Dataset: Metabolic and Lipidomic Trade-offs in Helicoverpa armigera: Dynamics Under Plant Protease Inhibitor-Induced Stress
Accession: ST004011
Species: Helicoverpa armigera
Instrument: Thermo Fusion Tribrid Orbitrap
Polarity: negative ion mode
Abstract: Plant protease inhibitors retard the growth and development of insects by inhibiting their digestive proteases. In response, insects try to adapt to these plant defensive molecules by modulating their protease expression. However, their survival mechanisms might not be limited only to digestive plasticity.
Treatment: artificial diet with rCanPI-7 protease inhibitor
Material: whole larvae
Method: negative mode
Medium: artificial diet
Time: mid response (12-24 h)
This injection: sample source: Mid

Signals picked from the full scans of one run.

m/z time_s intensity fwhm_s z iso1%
760.516 649 3.8e4 20 1 49
752.525 649 2.9e4 14 1 42
790.502 649 2.7e4 7 1 56
1098.514 649 2.6e4 9 1 51
616.518 649 2.6e4 11 1 37
623.528 649 2.5e4 14 1 36
563.470 649 2.4e4 21 1 34
451.342 649 2.3e4 11 - -
341.110 649 2.3e4 9 - -
664.479 649 2.3e4 7 - -
795.490 649 2.3e4 11 1 51
815.512 649 2.2e4 14 - -
668.459 649 2.0e4 7 - -
361.164 649 1.5e4 14 - -
746.575 649 1.5e4 18 - -
848.471 649 1.5e4 11 1 63
756.565 649 1.4e4 7 - -
593.492 649 1.4e4 9 - -
377.274 649 1.3e4 14 - -
447.386 649 1.3e4 9 - -
316.949 649 1.3e4 9 - -
862.486 649 1.2e4 7 - -
678.529 649 9.4e3 13 - -
1020.499 649 9.4e3 7 - -
954.508 649 9.2e3 9 - -
765.580 651 6.3e4 11 1 42
872.568 651 5.1e4 14 1 48
762.576 651 3.3e4 11 1 33
887.569 651 3.3e4 20 1 69
735.569 651 3.2e4 20 1 42
665.550 651 3.0e4 16 1 48
849.553 651 2.9e4 9 - -
842.557 651 2.9e4 13 - -
613.482 651 1.9e4 11 - -
611.447 651 1.9e4 14 1 55
622.507 651 1.9e4 18 - -
625.416 651 1.7e4 11 - -
659.544 651 1.7e4 13 - -
556.452 651 1.2e4 7 - -
491.361 651 1.2e4 53 - -
769.513 651 1.1e4 9 - -
842.524 651 9.8e3 9 - -
772.469 653 5.6e4 7 1 36
918.474 653 4.1e4 5 - -
770.536 653 4.0e4 16 1 60
615.478 653 3.2e4 11 1 47
840.457 653 1.2e4 11 - -
642.499 653 9.4e3 9 - -
784.553 655 6.4e4 14 1 47
605.517 655 6.3e4 16 1 32
750.529 655 5.1e4 14 1 45
691.565 655 4.9e4 16 1 43
774.574 655 4.1e4 11 - -
798.470 655 3.1e4 11 - -
621.307 655 2.6e4 11 - -
777.506 655 2.3e4 12 - -
854.521 655 2.3e4 12 - -
720.203 655 2.1e4 9 - -
844.467 655 1.9e4 11 - -
708.891 655 1.8e4 14 - -
623.305 655 1.0e4 14 - -
698.517 656 2.1e4 12 - -
854.565 656 2.0e4 12 - -
734.580 658 4.7e4 5 - -
737.543 658 3.7e4 12 - -
720.220 658 3.1e4 9 1 41
708.873 658 2.8e4 9 - -
875.569 658 2.6e4 12 1 47
813.552 658 2.2e4 23 - -
883.542 658 2.1e4 14 - -
567.502 658 1.3e4 18 - -
805.527 658 1.3e4 11 - -
527.340 658 1.1e4 23 - -
481.334 658 1.1e4 25 - -
699.489 658 1.1e4 18 - -
582.511 658 1.1e4 27 - -
657.534 658 9.6e3 18 - -
740.579 662 8.7e4 14 - -
740.480 662 8.2e4 14 1 47
857.565 662 4.5e4 12 1 32
844.533 662 4.3e4 11 1 40
824.487 662 3.8e4 11 1 50
840.578 662 3.1e4 14 1 53
740.458 662 3.0e4 12 1 40
798.487 662 1.9e4 9 - -
606.512 662 1.7e4 9 - -
734.600 662 1.4e4 11 - -
731.526 662 1.2e4 11 - -
586.508 664 1.2e4 11 - -
200.641 665 5.0e4 18 - -
837.552 665 3.3e4 16 - -
200.767 665 2.3e4 12 - -
200.890 665 2.1e4 19 - -
740.447 665 1.0e4 12 - -
932.521 665 1.0e4 21 - -
603.466 665 9.8e3 23 - -
702.511 667 9.3e4 16 1 40
203.855 667 4.4e4 14 - -
200.893 667 1.4e4 14 - -
607.516 667 1.0e4 27 - -
799.570 667 9.7e3 11 - -
733.557 667 9.4e3 16 - -
639.433 669 8.7e4 16 1 43
1182.711 669 1.9e4 48 - -
963.631 669 1.7e4 11 - -
828.483 669 1.6e4 27 - -
828.457 669 1.5e4 12 - -
397.370 671 4.1e4 27 1 32
203.977 671 2.4e4 14 - -
552.503 671 2.3e4 16 - -
203.983 671 2.2e4 16 - -
828.694 671 1.5e4 20 - -
204.105 671 9.9e3 16 - -
820.549 672 7.9e4 23 - -
207.145 672 7.8e4 21 2 13
802.624 672 6.4e4 18 1 25
802.499 672 4.4e4 19 - -
207.394 672 3.2e4 21 - -
207.271 672 3.1e4 18 - -
200.644 672 2.4e4 21 2 20
912.540 672 2.3e4 23 1 62
710.514 672 2.1e4 12 1 40
758.582 672 1.9e4 12 - -
822.557 672 1.6e4 30 - -
835.690 672 1.6e4 18 - -
624.495 672 1.6e4 20 - -
799.563 672 1.4e4 21 - -
207.397 672 1.3e4 23 - -
774.532 672 1.2e4 14 - -
825.582 674 9.3e4 16 - -
829.625 674 8.5e4 21 - -
770.582 674 7.8e4 14 1 54
828.655 674 6.7e4 20 1 46
802.636 674 4.6e4 16 1 35
673.485 674 3.8e4 23 - -
873.557 674 3.1e4 21 - -
207.148 674 2.5e4 23 - -
829.492 674 2.5e4 12 - -
802.661 674 2.0e4 11 - -
835.714 674 2.0e4 16 1 68
809.363 674 1.5e4 18 1 72
807.579 674 1.5e4 16 - -
718.583 674 1.4e4 14 - -
834.527 674 1.4e4 7 - -
802.460 674 1.2e4 9 - -
713.517 674 1.0e4 23 - -
534.491 674 1.0e4 11 - -
934.652 676 1.5e4 14 1 86
852.579 678 6.1e4 18 1 51
896.515 678 1.3e4 12 - -
753.517 678 1.2e4 20 - -
755.545 680 7.0e4 12 1 23
845.570 680 4.3e4 27 - -
717.580 680 2.0e4 20 - -
860.523 680 1.9e4 28 - -
603.502 680 1.9e4 20 - -
856.577 680 1.7e4 20 - -
958.540 680 1.5e4 20 1 40
625.508 680 1.3e4 11 1 58
581.517 681 5.7e4 18 - -
796.518 681 4.6e4 18 1 78
775.550 681 4.2e4 14 - -
764.548 681 2.5e4 14 1 69
931.554 681 1.0e4 25 - -
796.514 683 6.0e4 21 1 60
675.548 683 4.6e4 13 1 46
886.539 683 4.5e4 20 1 62
699.500 683 3.8e4 20 1 54
889.585 683 2.6e4 20 1 69
822.530 683 1.9e4 14 - -
766.505 683 1.6e4 14 - -
954.525 683 1.4e4 13 - -
674.489 683 1.2e4 34 - -
1100.529 683 1.1e4 11 - -
1025.256 683 1.1e4 7 1 102
929.540 683 9.8e3 14 - -
712.532 683 9.7e3 11 - -
800.594 685 7.3e4 14 1 59
700.533 685 6.8e4 14 - -
922.581 685 3.9e4 16 1 65
690.510 685 3.6e4 14 1 42
874.582 685 3.4e4 13 1 53
1032.541 685 3.4e4 14 1 50
779.596 685 2.1e4 21 1 51
846.573 685 1.8e4 28 - -
395.391 685 1.6e4 13 - -
764.594 685 1.4e4 14 - -
1006.527 685 1.3e4 18 - -
851.488 685 1.2e4 14 - -
861.527 685 1.1e4 27 - -
852.502 687 8.5e4 13 1 41
858.548 687 3.1e4 13 - -
705.558 687 3.1e4 14 1 44
810.568 687 1.8e4 11 - -
844.568 687 1.7e4 11 - -
821.555 687 1.6e4 25 - -
920.491 687 1.3e4 9 - -
554.517 687 1.1e4 11 - -
859.582 688 9.0e4 14 1 47
774.484 688 1.5e4 14 1 57
781.566 688 1.4e4 16 - -
860.506 690 2.9e4 9 1 49
659.439 690 1.8e4 14 - -
871.582 690 1.7e4 20 - -
687.583 690 1.2e4 7 - -
566.518 690 1.1e4 13 - -
578.518 692 5.1e4 18 1 39
582.486 692 3.2e4 11 - -
692.511 692 3.1e4 18 1 30
699.548 692 2.6e4 20 1 44
536.507 692 2.4e4 11 1 44
724.494 692 1.9e4 21 - -
844.579 692 1.3e4 11 - -
823.522 692 1.1e4 18 - -
763.554 694 4.3e4 18 1 38
607.533 694 4.2e4 18 - -
644.550 694 1.3e4 18 1 55
784.600 694 1.1e4 7 - -
717.559 696 4.7e4 20 1 47
789.552 696 4.7e4 25 - -
819.538 696 1.4e4 9 - -
826.506 697 3.6e4 14 - -
806.548 697 1.7e4 20 - -
774.545 697 1.7e4 21 - -
872.586 697 1.1e4 11 - -
533.459 699 7.8e4 14 1 46
605.481 699 5.5e4 12 1 32
411.386 699 4.7e4 20 1 26
696.490 699 3.6e4 11 1 38
602.495 699 3.5e4 9 - -
1096.989 699 3.4e4 7 1 72
736.575 699 3.1e4 16 - -
661.507 699 2.8e4 16 1 42
676.523 699 2.6e4 9 1 48
664.420 699 2.4e4 9 - -
621.523 699 2.2e4 9 1 47
660.537 699 1.7e4 12 - -
762.568 699 1.4e4 14 - -
570.468 699 1.1e4 20 - -
1139.000 699 1.1e4 7 - -
842.465 699 9.5e3 9 - -
836.544 701 7.9e4 16 1 70
802.607 701 7.4e4 12 1 29
651.478 701 5.6e4 9 1 36
742.595 701 5.6e4 18 - -
641.513 701 4.4e4 9 1 31
742.483 701 4.4e4 13 - -
909.558 701 4.4e4 18 1 55
742.616 701 3.5e4 11 - -
1181.707 701 3.3e4 48 - -
678.496 701 3.1e4 9 - -
882.593 701 2.4e4 14 1 57
872.502 701 2.4e4 14 - -
584.484 701 2.4e4 11 - -
952.552 701 2.3e4 9 1 46
792.535 701 2.1e4 14 1 41
579.466 701 2.1e4 11 - -
595.452 701 2.0e4 9 - -
261.135 701 1.7e4 27 - -
863.525 701 1.5e4 12 - -
894.492 701 1.5e4 12 - -
768.600 701 1.4e4 16 - -
801.577 701 1.2e4 11 - -
946.504 703 5.9e4 12 1 50
601.517 703 5.6e4 7 1 48
800.503 703 5.3e4 16 1 60
604.510 703 3.1e4 11 1 46
812.580 703 3.0e4 20 1 58
774.608 703 2.7e4 13 - -
861.596 703 2.5e4 14 - -
868.490 703 1.5e4 14 - -
904.532 703 1.0e4 11 - -
794.572 703 9.5e3 16 - -
763.599 705 9.4e4 13 1 48
616.510 705 7.2e4 11 1 43
571.499 705 3.2e4 7 - -
586.499 705 2.5e4 9 1 42
827.592 705 2.3e4 13 - -
650.538 705 1.9e4 14 - -
858.588 705 1.7e4 18 - -
815.566 705 1.7e4 20 - -
910.584 705 1.0e4 11 - -
455.103 705 1.0e4 11 - -
714.546 706 3.1e4 14 1 67
846.548 706 3.1e4 11 - -
1008.541 706 2.6e4 12 1 45
798.530 706 2.6e4 16 1 42
670.565 706 1.8e4 14 - -
888.537 706 1.1e4 11 - -
795.580 708 1.1e4 11 - -
934.535 708 9.3e3 12 - -
805.536 710 4.9e4 20 1 30
798.614 710 4.6e4 11 1 43
201.144 710 3.0e4 14 - -
786.612 710 2.7e4 12 - -
201.147 710 1.7e4 16 - -
592.532 710 1.5e4 12 - -
201.394 710 1.3e4 14 - -
804.624 712 7.4e4 18 - -
580.533 712 4.8e4 14 - -
598.499 712 4.3e4 16 - -
694.527 712 3.3e4 11 1 37
862.537 712 3.0e4 7 - -
1159.723 712 2.6e4 14 1 55
749.583 712 1.7e4 7 - -
562.522 712 1.5e4 14 - -
808.617 712 1.2e4 14 - -
701.517 712 1.2e4 12 - -
691.304 712 1.1e4 11 - -
600.496 712 1.1e4 14 - -
958.166 712 1.0e4 11 - -
980.565 712 1.0e4 11 - -
713.563 713 5.4e4 16 1 58
885.597 713 5.1e4 21 1 47
776.559 713 3.9e4 12 - -
824.547 713 3.5e4 16 1 61
873.597 713 2.7e4 20 1 47
804.638 713 2.6e4 20 - -
833.555 713 2.1e4 11 1 54
838.597 713 1.4e4 18 - -
676.516 713 1.4e4 9 - -
197.474 713 1.3e4 11 - -
769.226 713 1.0e4 11 - -
828.628 715 8.1e4 14 1 19
732.576 715 3.6e4 21 - -
823.532 715 1.7e4 25 - -
859.560 715 1.4e4 11 - -
706.526 715 1.1e4 9 - -
782.056 715 1.1e4 14 - -
860.605 715 1.0e4 9 - -
754.569 717 7.2e4 5 - -
804.615 717 4.3e4 9 - -
775.667 717 1.4e4 16 - -
204.359 717 1.3e4 20 - -
884.610 717 9.8e3 23 - -
702.547 719 9.0e4 16 1 42
726.519 719 6.8e4 13 - -
726.501 719 2.3e4 11 - -
727.587 719 2.3e4 14 - -
830.684 719 2.0e4 21 1 51
207.898 719 2.0e4 25 - -
200.599 719 1.7e4 14 - -
862.520 721 6.9e4 36 1 46
207.649 721 4.8e4 23 2 13
207.775 721 1.8e4 14 - -
719.548 721 1.8e4 11 - -
837.753 721 1.5e4 27 1 39
207.901 721 9.7e3 27 - -
831.548 722 7.7e4 21 1 39
924.598 722 5.7e4 38 - -
830.524 722 3.1e4 18 1 83
347.173 722 2.2e4 14 - -
777.565 722 1.7e4 14 - -
830.509 722 1.3e4 25 - -
726.490 722 1.2e4 7 - -
798.557 724 4.0e4 18 - -
607.497 724 3.4e4 13 1 43
847.583 724 3.2e4 32 1 51
535.475 724 3.2e4 11 1 42
637.507 724 2.4e4 11 - -
718.543 724 2.1e4 13 - -
776.417 724 1.9e4 13 - -
207.652 724 1.8e4 30 - -
703.580 724 1.6e4 14 1 71
830.709 724 1.3e4 14 - -
581.481 724 1.2e4 9 - -
960.553 724 1.1e4 23 - -
467.412 726 5.0e4 14 1 31
606.550 726 4.4e4 14 1 43
582.548 726 3.5e4 13 1 39
744.597 726 3.2e4 14 - -
744.589 726 2.7e4 9 - -
830.670 726 2.4e4 34 - -
728.599 726 2.4e4 13 - -
744.608 726 1.3e4 13 - -
572.434 726 1.0e4 9 - -
800.629 728 6.3e4 16 1 54
663.523 728 5.6e4 13 1 39
830.656 728 4.0e4 29 - -
714.547 728 3.6e4 16 - -
1127.036 728 2.6e4 7 1 109
594.549 728 2.3e4 16 - -
618.525 728 2.3e4 16 1 35
684.580 728 2.0e4 22 - -
1101.020 728 1.2e4 9 - -
733.589 728 1.0e4 14 - -
902.593 728 1.0e4 27 - -
564.537 730 5.4e4 16 1 28
672.581 730 2.0e4 18 - -
914.557 730 2.0e4 25 - -
635.564 730 1.4e4 34 - -
807.626 731 9.3e4 16 1 51
880.532 731 5.3e4 29 1 44
720.543 731 4.1e4 18 1 37
889.558 731 3.2e4 36 - -
696.542 731 2.2e4 14 1 38
778.577 731 2.2e4 13 - -
610.582 731 2.2e4 13 - -
610.507 731 1.8e4 13 - -
802.519 731 1.4e4 29 1 54
